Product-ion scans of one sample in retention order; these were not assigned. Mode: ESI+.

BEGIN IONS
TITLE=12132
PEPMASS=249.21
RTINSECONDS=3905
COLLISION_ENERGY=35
71.9816 11
86.8654 14
100.8784 13
111.0873 24
114.8549 340
116.9135 85
132.9643 28
173.0269 999
174.9992 102
191.0650 30
193.2460 12
203.0450 28
213.2001 15
218.9967 15
220.8330 13
231.0138 196
END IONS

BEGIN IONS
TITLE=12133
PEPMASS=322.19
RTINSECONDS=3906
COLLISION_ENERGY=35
110.9649 58
113.0036 54
123.0850 23
141.1738 48
165.0489 45
185.0335 43
195.1613 35
244.2851 61
253.1373 71
255.0862 24
262.2747 67
272.1562 35
278.0628 56
281.1354 356
286.7087 109
294.1401 31
304.1554 999
305.2639 47
END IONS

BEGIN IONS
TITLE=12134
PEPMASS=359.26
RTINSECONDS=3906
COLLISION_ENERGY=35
150.9239 35
232.2915 88
266.8922 24
273.1663 53
280.9515 116
295.3247 69
297.3281 56
298.9496 31
313.2962 76
317.7563 17
323.3381 51
324.1562 71
326.2704 175
339.0876 67
341.2592 999
345.0788 77
END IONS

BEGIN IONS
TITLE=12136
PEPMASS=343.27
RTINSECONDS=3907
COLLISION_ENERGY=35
122.8909 11
124.8997 13
198.9486 11
211.2655 14
212.9890 36
244.2425 16
283.3266 18
307.1168 53
308.1408 11
325.2960 999
326.2449 14
END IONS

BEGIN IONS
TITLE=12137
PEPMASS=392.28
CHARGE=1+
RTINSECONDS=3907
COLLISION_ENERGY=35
148.9725 823
150.0392 652
162.1279 160
166.8784 794
178.9558 141
189.0999 144
261.2937 420
262.1435 158
278.7011 220
280.1526 792
304.1854 155
341.0782 158
342.7208 216
343.3347 165
351.3906 178
356.9206 266
374.1626 999
374.9785 703
END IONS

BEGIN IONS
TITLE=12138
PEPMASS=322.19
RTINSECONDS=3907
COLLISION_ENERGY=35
125.1619 211
143.0171 103
154.8137 103
168.1600 83
190.8427 252
192.1101 113
210.0080 166
223.7928 140
245.2777 258
264.1957 143
264.8224 57
268.8915 160
273.0029 378
276.0597 287
281.1774 68
286.1315 240
303.8992 999
305.2454 530
END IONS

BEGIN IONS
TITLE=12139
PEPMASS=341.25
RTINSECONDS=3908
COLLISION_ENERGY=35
136.9228 12
165.0842 21
172.9614 11
179.1424 21
197.0646 21
205.1637 21
231.0886 20
239.1806 24
247.2931 32
253.1170 21
259.3103 11
261.1950 12
265.1423 18
267.1127 12
279.3096 15
295.3415 15
305.3678 10
323.3482 999
END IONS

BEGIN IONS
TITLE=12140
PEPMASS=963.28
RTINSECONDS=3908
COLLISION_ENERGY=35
508.6924 343
512.6549 220
535.6792 177
548.3383 332
613.2819 374
707.6144 284
727.2939 403
847.0118 611
853.0836 678
862.8569 403
917.0960 337
919.7328 999
920.4911 208
928.3108 240
934.3234 437
935.4539 307
936.1115 445
945.1896 195
END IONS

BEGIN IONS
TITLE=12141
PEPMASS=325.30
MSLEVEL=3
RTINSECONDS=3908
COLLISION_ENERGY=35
95.1447 72
108.9092 108
122.9455 167
128.9111 64
141.2236 69
142.8617 86
151.1052 74
155.0963 65
165.1753 90
182.8998 111
211.1392 140
219.0228 74
225.3434 151
229.0900 88
238.9820 125
247.2062 509
279.2315 182
307.2041 999
END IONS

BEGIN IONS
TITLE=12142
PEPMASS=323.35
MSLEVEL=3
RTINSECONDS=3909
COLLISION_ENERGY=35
133.1082 178
147.0591 182
155.0589 317
175.1480 199
183.1867 187
195.1961 380
197.0452 242
201.2131 287
205.1409 220
211.1585 191
216.8853 199
245.1650 433
247.2436 382
269.0599 179
277.2232 246
287.1908 342
303.3549 176
305.3739 999
END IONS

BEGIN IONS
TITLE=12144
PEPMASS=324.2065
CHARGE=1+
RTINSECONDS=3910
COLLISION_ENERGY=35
212.1251 21
268.1582 999
END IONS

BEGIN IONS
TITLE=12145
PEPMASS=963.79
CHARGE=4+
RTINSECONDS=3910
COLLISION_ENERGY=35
900.5458 391
934.3122 451
985.0259 206
1036.8257 344
1131.9617 187
1137.7695 442
1207.5283 999
1900.2931 535
1903.2986 260
1909.5907 301
1937.3586 170
1941.7727 562
1943.6619 865
1946.1808 513
1953.1534 530
1963.7892 196
1972.4373 220
1978.8621 326
END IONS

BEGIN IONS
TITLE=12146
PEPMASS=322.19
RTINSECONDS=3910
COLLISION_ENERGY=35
141.0360 75
158.9272 74
234.2514 142
236.2733 367
248.1732 344
275.8419 87
281.1772 693
286.1676 122
291.0867 128
294.0283 54
304.1352 979
305.1386 999
END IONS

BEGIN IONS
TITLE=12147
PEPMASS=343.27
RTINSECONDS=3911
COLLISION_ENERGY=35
171.2140 11
173.2203 13
179.9477 11
212.9278 18
215.1345 24
240.2121 11
255.2343 26
269.0132 58
281.3415 15
283.1206 19
293.9057 14
297.2656 21
307.7856 27
325.2275 999
325.9346 16
326.6772 10
END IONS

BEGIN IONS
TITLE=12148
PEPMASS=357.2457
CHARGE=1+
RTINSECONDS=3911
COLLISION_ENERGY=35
132.9478 18
196.9923 22
211.1232 28
247.1854 64
251.2960 72
257.1673 18
265.1975 103
273.2218 20
285.2272 44
295.0706 21
310.1418 69
314.9416 35
315.9076 62
323.2985 117
325.2603 32
328.1983 44
341.2832 999
341.9898 39
END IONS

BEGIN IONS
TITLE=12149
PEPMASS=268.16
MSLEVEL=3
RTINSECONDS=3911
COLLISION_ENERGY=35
183.0241 10
184.0714 50
212.1491 999
252.0245 66
END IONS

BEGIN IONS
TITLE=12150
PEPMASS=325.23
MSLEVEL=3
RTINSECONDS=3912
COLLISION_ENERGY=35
108.9904 106
123.1076 54
129.1410 66
136.9849 71
151.0574 86
173.0650 53
186.9763 88
207.1747 117
209.1691 67
211.2695 45
228.9609 50
247.2968 265
255.3742 55
283.3337 87
285.1696 52
289.2314 157
307.3584 999
316.3521 50
END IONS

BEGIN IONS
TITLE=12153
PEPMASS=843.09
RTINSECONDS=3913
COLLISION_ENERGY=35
310.2572 93
509.3107 150
685.7654 164
788.4988 270
797.2117 79
802.7090 999
812.9119 643
817.9342 242
824.5482 293
END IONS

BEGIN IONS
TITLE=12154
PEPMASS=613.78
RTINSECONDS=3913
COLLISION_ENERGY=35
195.1612 416
222.8856 362
261.1115 220
313.2837 316
391.2573 261
433.1351 315
465.0984 469
466.3000 494
482.0045 220
484.4595 257
533.5472 334
546.6895 558
555.3856 600
584.5367 401
595.0906 999
595.9403 392
596.6746 760
604.8501 231
END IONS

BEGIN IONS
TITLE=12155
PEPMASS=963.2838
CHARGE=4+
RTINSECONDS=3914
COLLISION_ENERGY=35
906.0190 99
933.9058 270
985.0796 124
1037.4517 127
1137.4075 320
1207.4265 422
1378.4712 83
1840.0750 114
1915.9847 138
1935.7509 305
1951.1849 205
1975.4088 93
1985.0641 105
1988.5951 100
1991.3480 390
1992.3070 84
1995.2716 135
1998.9364 999
END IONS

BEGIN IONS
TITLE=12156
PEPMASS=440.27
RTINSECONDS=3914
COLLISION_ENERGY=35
137.9773 238
200.9398 117
210.0897 125
236.9297 112
265.2006 147
322.2957 208
325.1374 112
352.3112 112
353.3607 190
386.9147 201
394.3427 214
403.0950 264
404.1364 331
404.8235 172
410.6947 282
422.1247 999
422.9334 646
426.9187 158
END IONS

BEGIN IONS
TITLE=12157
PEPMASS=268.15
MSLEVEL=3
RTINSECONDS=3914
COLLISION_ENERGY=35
212.1215 999
252.1770 82
END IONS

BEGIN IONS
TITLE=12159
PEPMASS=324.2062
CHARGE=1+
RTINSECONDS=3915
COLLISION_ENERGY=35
212.0597 16
268.1654 999
306.1438 14
END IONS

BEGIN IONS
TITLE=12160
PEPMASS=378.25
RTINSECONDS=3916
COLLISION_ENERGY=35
136.8892 214
141.0789 136
144.8255 133
146.9483 246
149.1412 281
155.1325 207
206.8222 198
210.9639 155
289.0340 269
292.1511 206
313.0883 188
316.9349 216
319.9544 154
331.3133 166
337.1365 222
343.3016 877
360.2409 999
361.0907 770
END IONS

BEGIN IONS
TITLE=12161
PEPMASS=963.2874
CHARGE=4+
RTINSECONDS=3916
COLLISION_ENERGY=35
900.6472 605
906.1442 405
933.9780 379
934.7250 383
985.2059 260
1037.2528 442
1137.7803 839
1207.5881 773
1293.8110 250
1908.7589 835
1920.1693 378
1923.2131 999
1944.6376 242
1958.7372 330
1975.4159 317
1988.9623 232
1991.0780 302
1995.8856 339
END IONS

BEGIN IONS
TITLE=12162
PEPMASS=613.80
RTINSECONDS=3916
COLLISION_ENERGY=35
287.9615 195
307.3486 327
340.3377 433
349.2953 254
407.2108 227
427.2117 216
442.1841 281
457.4416 244
494.3730 252
496.5634 522
508.4332 528
535.4487 453
554.6276 650
577.0002 393
577.9391 652
584.2767 526
595.5080 999
607.8953 198
END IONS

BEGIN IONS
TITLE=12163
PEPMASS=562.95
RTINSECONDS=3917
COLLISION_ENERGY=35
202.0779 224
210.0935 573
299.2061 664
376.9910 672
396.9741 676
425.9459 212
429.3455 337
479.4233 245
483.2960 392
500.9482 188
509.0739 452
513.2523 897
517.2632 188
522.2276 563
530.6168 381
539.0016 288
545.3877 999
546.3417 232
END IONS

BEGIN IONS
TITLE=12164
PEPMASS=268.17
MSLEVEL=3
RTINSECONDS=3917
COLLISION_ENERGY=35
184.0231 17
212.0611 999
252.1721 70
END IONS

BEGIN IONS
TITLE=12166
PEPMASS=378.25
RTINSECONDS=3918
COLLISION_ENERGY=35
113.0315 164
169.0673 286
171.1060 163
222.7716 173
255.1163 303
265.2089 229
271.2538 140
289.2543 672
295.0971 397
300.8209 292
328.7911 176
331.9684 155
334.1030 131
342.1970 250
342.8283 999
359.7609 504
360.4456 846
361.1939 893
END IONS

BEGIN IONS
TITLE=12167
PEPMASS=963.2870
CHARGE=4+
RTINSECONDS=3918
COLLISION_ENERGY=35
933.9997 246
1036.6858 111
1137.3347 133
1378.4784 146
1854.0455 159
1897.3922 211
1899.9128 116
1919.1476 980
1925.0497 712
1942.5900 999
1956.0575 146
1970.8225 635
1976.9548 326
1981.9589 121
1986.9684 507
1989.4709 202
1991.8058 169
1994.9764 179
END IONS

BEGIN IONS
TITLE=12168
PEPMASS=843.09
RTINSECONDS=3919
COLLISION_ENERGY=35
366.3396 65
421.9264 95
489.8551 108
645.2170 395
675.3027 100
693.6667 295
796.7146 999
804.8404 288
806.7595 200
824.2034 168
840.6600 226
END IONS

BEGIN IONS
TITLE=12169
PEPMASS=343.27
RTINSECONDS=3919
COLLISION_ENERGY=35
186.8685 12
213.0617 10
297.2405 14
307.1663 47
325.2403 999
326.0560 21
331.9119 76
END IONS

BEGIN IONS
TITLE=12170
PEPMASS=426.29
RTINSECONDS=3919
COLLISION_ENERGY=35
165.1786 133
275.0516 96
310.1608 384
315.2512 165
321.3447 91
332.0669 142
338.2866 196
355.8933 227
363.3660 146
366.4364 156
374.7698 108
377.3460 223
385.1078 600
396.9949 261
408.0735 999
409.1842 293
409.8649 132
417.2310 340
END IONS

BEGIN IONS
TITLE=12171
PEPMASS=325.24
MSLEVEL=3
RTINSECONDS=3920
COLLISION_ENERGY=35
123.0412 110
141.0988 65
142.8422 61
144.8843 71
146.9450 158
157.0164 166
163.0139 79
169.2033 136
185.1710 88
191.2497 64
197.1596 118
225.1213 147
242.8825 87
247.3116 762
248.2885 66
278.9137 161
283.2839 93
307.3384 999
END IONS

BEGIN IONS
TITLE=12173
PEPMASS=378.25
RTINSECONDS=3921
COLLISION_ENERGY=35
145.0980 242
150.9470 160
165.0360 383
169.0787 318
175.1951 305
181.0062 277
207.1672 189
216.9594 191
248.2558 171
254.9608 257
288.7162 809
307.1554 220
319.8934 230
322.0187 301
343.3249 355
347.2690 661
361.1400 999
368.8396 170
END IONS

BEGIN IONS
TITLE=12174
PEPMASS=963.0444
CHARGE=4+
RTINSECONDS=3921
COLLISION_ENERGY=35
898.6744 106
900.5743 92
919.5491 97
934.0157 152
1137.3229 99
1195.4490 114
1207.4436 257
1894.3591 83
1912.7908 123
1942.0100 108
1943.6498 999
1955.4578 73
1963.7538 64
1987.5354 240
1990.1400 91
1993.5770 274
1996.3976 75
1999.7262 83
END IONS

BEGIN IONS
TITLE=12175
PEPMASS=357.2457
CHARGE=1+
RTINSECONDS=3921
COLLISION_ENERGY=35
227.1313 12
251.7179 11
263.2277 11
269.0405 12
281.1670 11
289.9674 13
297.3320 28
302.9771 10
315.8463 11
321.2417 83
339.2241 999
340.3149 16
END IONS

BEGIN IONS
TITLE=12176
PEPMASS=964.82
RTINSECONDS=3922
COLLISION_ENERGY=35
517.8206 445
539.9060 117
548.3950 130
782.7170 318
852.3428 267
858.7451 364
863.2280 269
867.4882 110
901.4166 485
907.6080 227
911.8212 149
920.1306 999
920.7637 442
925.7805 133
928.2513 145
935.2797 210
945.5342 214
946.4503 183
END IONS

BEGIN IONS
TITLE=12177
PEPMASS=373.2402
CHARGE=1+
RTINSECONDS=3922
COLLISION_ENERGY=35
115.0224 70
148.9697 36
152.8979 33
174.9921 30
197.2058 47
210.9820 35
279.2803 171
281.3350 94
284.9343 37
304.9792 60
313.3416 66
327.0587 87
332.1265 38
337.2953 70
341.9486 56
355.2488 999
356.2281 97
364.3541 115
END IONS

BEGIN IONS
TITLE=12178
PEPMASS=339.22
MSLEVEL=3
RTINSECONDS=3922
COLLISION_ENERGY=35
133.0406 37
147.0440 39
149.0113 29
171.0273 15
175.1458 20
185.0212 44
187.1664 18
199.1501 36
227.1249 57
245.2292 66
257.3907 18
279.1784 20
285.3451 36
296.0758 27
297.5451 20
303.3167 40
311.3269 14
321.3214 999
END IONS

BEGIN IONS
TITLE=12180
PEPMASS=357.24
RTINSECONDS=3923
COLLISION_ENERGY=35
169.1325 12
189.2295 12
201.2029 13
211.2057 11
245.2468 21
259.3265 19
269.1956 20
297.1792 13
311.0948 13
316.1762 18
321.1627 119
322.1290 14
339.2647 999
340.1107 13
345.6957 60
END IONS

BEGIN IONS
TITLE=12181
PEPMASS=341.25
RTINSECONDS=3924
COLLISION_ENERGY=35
109.0825 16
120.9369 19
123.0467 15
134.9753 15
174.8998 15
182.9762 17
187.0937 12
193.2068 11
217.1389 13
247.2267 31
259.1640 15
281.1323 11
283.2242 12
297.2633 12
299.2290 28
299.9786 10
305.3116 52
323.3072 999
END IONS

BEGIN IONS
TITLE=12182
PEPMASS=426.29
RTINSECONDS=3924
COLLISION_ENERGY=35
134.9509 43
249.9358 39
313.6891 62
349.0179 54
361.6581 54
377.0123 77
381.2751 404
385.2148 72
387.2585 107
388.4677 46
406.1288 50
408.1263 999
409.3413 402
416.3996 148
424.2811 31
END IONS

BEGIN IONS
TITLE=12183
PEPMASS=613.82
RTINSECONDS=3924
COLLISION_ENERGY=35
267.2177 412
281.2363 234
283.1108 238
288.7807 157
311.1979 412
411.1478 355
421.6815 261
434.4387 210
455.2128 220
475.5810 433
493.2548 474
495.4151 552
511.3943 288
513.7040 999
547.1243 196
576.9210 317
593.3589 286
595.8234 555
END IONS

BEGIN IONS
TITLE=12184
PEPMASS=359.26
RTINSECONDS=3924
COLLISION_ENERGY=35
187.2285 46
211.1614 18
228.1643 14
237.2170 22
238.1669 13
247.0498 26
251.2365 121
284.8831 17
291.0831 25
292.1693 18
310.0532 16
313.1069 55
314.9689 14
317.9408 14
323.2708 73
326.9061 23
335.7520 29
341.2865 999
END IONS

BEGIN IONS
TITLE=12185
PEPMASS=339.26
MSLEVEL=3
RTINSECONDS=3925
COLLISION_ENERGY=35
120.9897 15
133.2776 15
134.8738 36
186.5631 16
187.1802 35
201.2299 42
213.1149 37
215.3375 31
221.2636 36
229.1639 17
243.3734 16
253.2534 38
280.7856 17
285.2599 48
293.3419 61
296.9741 23
303.1565 120
321.3201 999
END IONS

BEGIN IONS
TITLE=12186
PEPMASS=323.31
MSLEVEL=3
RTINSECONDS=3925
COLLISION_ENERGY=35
109.2965 568
128.7650 192
163.2955 190
169.2022 195
181.1110 496
183.0399 198
208.9049 559
217.1423 232
223.1824 166
239.3573 215
241.2358 355
245.2998 584
247.5219 195
277.3879 162
279.3983 142
281.2658 136
287.1097 507
305.0844 999
END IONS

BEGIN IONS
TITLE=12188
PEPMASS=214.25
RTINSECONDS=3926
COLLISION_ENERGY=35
70.9520 920
83.0037 49
84.9955 674
108.9655 78
136.0039 89
137.1113 82
154.1347 78
155.1330 216
156.1028 37
161.1288 111
168.0690 72
171.0795 53
173.0095 207
179.0987 302
186.1798 127
193.2331 242
196.1327 999
197.1111 790
END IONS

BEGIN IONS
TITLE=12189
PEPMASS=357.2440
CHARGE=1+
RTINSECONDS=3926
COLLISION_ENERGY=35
245.1999 26
252.9875 12
269.1563 13
283.1943 16
308.2777 15
315.8209 24
321.3289 90
339.2393 999
END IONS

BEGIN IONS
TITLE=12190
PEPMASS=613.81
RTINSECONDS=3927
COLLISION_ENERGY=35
227.2339 387
272.9373 846
301.2286 571
350.1023 531
363.1846 426
436.9431 336
455.1393 364
459.7958 575
482.4156 371
496.0666 668
497.1395 410
510.1640 520
511.1713 462
514.8290 356
518.9351 310
567.0164 309
594.9594 999
596.1948 665
END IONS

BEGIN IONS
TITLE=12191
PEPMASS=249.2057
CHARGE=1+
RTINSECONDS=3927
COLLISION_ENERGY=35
95.0591 13
114.8757 333
116.8686 126
123.1373 11
134.8524 57
147.1074 15
158.8683 11
165.1245 20
172.9603 999
174.8471 139
191.0817 87
193.0546 23
203.1378 36
206.9647 34
212.9429 28
220.9473 22
231.0639 207
234.2754 11
END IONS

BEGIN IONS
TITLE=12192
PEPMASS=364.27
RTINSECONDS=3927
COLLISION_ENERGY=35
152.8727 88
165.0710 94
169.1972 145
183.0427 108
185.2056 55
227.1080 77
263.1136 204
265.9555 111
267.3264 84
279.2136 94
297.0757 328
301.0782 142
305.2526 681
315.0572 121
320.3232 114
328.9323 621
347.0983 999
354.8470 328
END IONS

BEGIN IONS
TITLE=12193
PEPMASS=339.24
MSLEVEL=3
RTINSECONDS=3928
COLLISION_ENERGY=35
107.1486 24
138.4818 20
147.1752 36
149.2375 29
152.8475 18
167.0391 38
171.0128 21
175.0836 38
187.2226 37
227.4673 25
229.4874 25
241.3608 25
263.3909 20
282.8727 19
297.3831 54
303.3141 71
311.2099 30
321.3372 999
END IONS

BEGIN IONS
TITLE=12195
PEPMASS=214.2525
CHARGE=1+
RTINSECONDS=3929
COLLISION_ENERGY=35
70.9961 999
123.0015 21
131.1294 23
135.8653 25
145.0481 36
155.0116 80
157.8242 239
168.1982 29
172.9619 138
178.1547 97
179.1507 145
186.0060 41
193.2055 60
196.1503 999
197.0540 416
198.1774 43
201.9658 62
205.1526 57
END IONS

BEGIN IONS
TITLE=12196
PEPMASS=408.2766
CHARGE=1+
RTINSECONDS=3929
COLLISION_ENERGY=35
129.0257 153
133.0447 102
139.0109 202
150.8860 199
205.0283 239
209.0453 110
233.0003 146
285.2533 203
337.3707 262
340.8156 311
350.2925 143
355.0830 412
365.6946 328
373.2764 110
377.3000 118
389.9839 670
391.0686 999
399.6633 236
END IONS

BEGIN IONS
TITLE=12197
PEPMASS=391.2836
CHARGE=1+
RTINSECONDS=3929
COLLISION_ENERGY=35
123.0936 140
145.1766 142
148.9721 855
150.0611 400
167.0918 340
187.1525 77
188.0827 118
189.1537 154
213.8878 175
237.1793 76
261.1203 584
279.9459 645
307.1452 86
341.3733 121
343.0400 999
346.9448 110
374.1136 365
383.0253 193
END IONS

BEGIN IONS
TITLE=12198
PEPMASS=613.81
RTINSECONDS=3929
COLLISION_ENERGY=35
202.0701 98
237.0507 117
284.7629 97
309.1046 102
311.1328 128
313.3039 94
367.1821 179
397.1957 234
427.3647 177
444.1503 253
499.2996 198
501.0706 107
541.0114 354
567.2053 187
577.4243 157
583.8219 187
595.6171 999
609.2531 137
END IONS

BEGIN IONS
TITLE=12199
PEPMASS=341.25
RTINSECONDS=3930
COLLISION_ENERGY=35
109.0774 16
123.0729 16
169.2074 14
187.1743 20
211.0794 26
213.1162 22
217.2589 13
223.0804 16
227.2150 19
231.2609 30
239.0374 15
243.1976 17
245.2176 17
296.2155 18
299.1599 24
299.9742 18
305.2027 26
323.2515 999
END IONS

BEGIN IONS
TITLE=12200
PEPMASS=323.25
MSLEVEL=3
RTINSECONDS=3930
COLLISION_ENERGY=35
128.9660 101
149.1118 63
157.2934 45
165.2707 54
169.1809 86
181.0041 84
183.2264 249
193.0862 96
195.0282 127
197.0400 82
207.1892 147
238.7961 64
247.0384 362
277.4219 177
287.1448 165
294.2936 123
299.3757 62
305.2967 999
END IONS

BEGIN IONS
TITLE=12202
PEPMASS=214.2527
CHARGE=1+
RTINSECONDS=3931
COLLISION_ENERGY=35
70.9619 999
128.1563 23
136.0528 40
140.9910 142
161.0068 121
172.9637 181
178.1658 84
179.0984 44
195.8835 582
197.0030 322
END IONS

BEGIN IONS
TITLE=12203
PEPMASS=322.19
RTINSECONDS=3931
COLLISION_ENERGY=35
111.1184 37
141.0187 24
144.9224 81
148.8162 60
153.9476 76
160.0228 31
175.0045 45
179.9544 15
248.2415 40
284.3047 33
286.7195 242
290.3369 64
298.7726 43
304.2100 999
305.0273 90
312.9134 19
END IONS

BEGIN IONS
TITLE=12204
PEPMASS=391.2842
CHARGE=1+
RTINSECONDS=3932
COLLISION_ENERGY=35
149.0153 483
150.0491 247
167.1071 366
203.0852 190
234.8779 197
239.1582 198
241.1409 429
260.9130 673
271.1528 101
278.8911 175
280.0759 676
343.3392 999
351.0604 120
353.8398 334
356.0775 446
375.2394 174
END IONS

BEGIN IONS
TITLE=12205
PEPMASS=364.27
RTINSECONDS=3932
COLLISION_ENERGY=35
107.0454 45
130.9797 120
137.1554 75
141.1681 55
165.1691 48
173.0613 45
175.2242 68
197.1301 55
202.9590 92
245.1888 131
295.3103 43
305.2592 695
317.0833 43
328.0994 55
329.0914 119
336.0885 123
346.0815 534
347.1416 999
END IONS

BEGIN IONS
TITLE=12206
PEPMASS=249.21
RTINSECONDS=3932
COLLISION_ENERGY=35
100.8561 33
116.8800 88
133.0239 16
135.0172 20
149.0534 17
158.8595 24
172.9562 999
174.7853 71
188.9284 21
193.0395 26
207.0640 23
213.1802 13
231.0246 155
END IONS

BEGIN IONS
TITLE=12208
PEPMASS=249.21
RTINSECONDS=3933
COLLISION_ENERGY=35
97.0122 11
114.9029 293
117.0946 71
137.0523 21
172.9305 999
174.9863 106
193.1726 14
203.1761 54
221.2689 10
231.1575 211
END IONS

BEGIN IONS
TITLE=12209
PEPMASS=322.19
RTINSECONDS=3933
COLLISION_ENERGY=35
125.1622 75
140.9179 41
191.2053 33
209.9959 46
233.1315 26
244.2827 36
254.7827 113
273.1062 26
278.3365 111
281.3318 158
286.1528 31
286.9470 188
291.0389 61
304.0846 999
304.9893 124
313.6880 386
END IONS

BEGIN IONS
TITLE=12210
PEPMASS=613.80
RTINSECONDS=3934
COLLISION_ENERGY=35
157.1112 216
236.8203 216
284.1890 197
313.2360 312
317.1495 304
347.9181 999
396.9150 100
405.2316 119
418.8802 196
553.5421 258
554.5055 191
563.3747 949
567.3032 244
578.2902 265
581.7600 508
588.5402 169
594.9895 324
595.9955 564
END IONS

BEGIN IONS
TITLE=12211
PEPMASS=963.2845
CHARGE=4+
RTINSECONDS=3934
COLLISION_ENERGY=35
576.4630 119
919.5377 132
933.7730 176
1195.7844 151
1207.5188 120
1714.8951 90
1875.2582 464
1887.4152 311
1938.0964 146
1942.7843 93
1969.8440 134
1972.0085 477
1977.4056 372
1983.8480 88
1985.2318 132
1986.0886 558
1988.3289 999
1991.3422 907
END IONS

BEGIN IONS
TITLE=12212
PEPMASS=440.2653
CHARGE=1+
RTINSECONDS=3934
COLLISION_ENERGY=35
160.9770 241
183.1231 163
194.0905 135
202.9076 302
220.8551 274
226.8656 302
237.1236 150
295.2385 355
306.3779 205
321.9614 201
325.0271 192
334.2472 324
382.0982 251
405.1099 542
409.4742 146
419.9910 605
421.4984 136
422.2502 999
END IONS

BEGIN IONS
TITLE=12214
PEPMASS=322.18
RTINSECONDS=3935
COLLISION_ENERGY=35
111.0116 207
159.1781 72
180.2087 50
191.0682 132
217.2633 95
219.2603 130
236.1939 132
246.7695 61
257.1301 188
268.9283 138
272.8592 159
275.8406 79
278.1414 76
293.1782 96
304.0764 999
305.1331 69
306.8890 58
312.7210 158
END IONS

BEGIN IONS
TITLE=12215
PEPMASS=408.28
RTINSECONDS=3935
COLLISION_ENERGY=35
163.2060 121
169.0476 79
181.1641 77
184.0285 99
184.9941 86
281.0449 91
285.0844 166
297.2999 169
337.3167 129
341.1312 149
355.1826 232
359.1078 321
362.1271 86
377.3727 99
389.1753 106
390.3483 999
391.3546 819
400.3921 208
END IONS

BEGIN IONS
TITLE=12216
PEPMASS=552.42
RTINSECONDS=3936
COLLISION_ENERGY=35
313.1743 129
348.3844 295
361.2532 129
391.4791 119
393.3606 223
432.3914 359
461.7313 188
469.1161 332
471.9564 318
474.5693 450
491.7189 90
510.6733 179
516.8580 379
522.8890 144
525.8032 420
534.5461 999
535.3038 452
543.4409 619
END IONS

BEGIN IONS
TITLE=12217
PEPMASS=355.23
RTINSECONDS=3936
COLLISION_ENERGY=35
167.0672 13
206.2283 21
225.2410 39
227.1655 26
239.2926 23
251.2307 21
261.1892 84
270.1506 10
280.2408 31
288.2135 19
308.9060 60
312.0670 41
313.7461 462
319.3238 26
337.3051 999
END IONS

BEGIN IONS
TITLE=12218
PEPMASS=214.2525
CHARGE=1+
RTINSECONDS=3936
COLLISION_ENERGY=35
70.8826 39
72.0029 190
97.0414 167
117.1299 38
123.0121 361
125.0351 35
130.9939 98
145.0359 83
155.0211 66
156.8630 66
158.9607 102
179.0102 87
180.0612 49
181.0138 221
185.0627 70
187.1514 180
192.0892 291
197.1070 999
END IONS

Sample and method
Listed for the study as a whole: food metagenome, blank sample
Instrument: LTQ-FT (Thermo Fisher Scientific)
Sample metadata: organism: food metagenome; food: Yogurt
Project: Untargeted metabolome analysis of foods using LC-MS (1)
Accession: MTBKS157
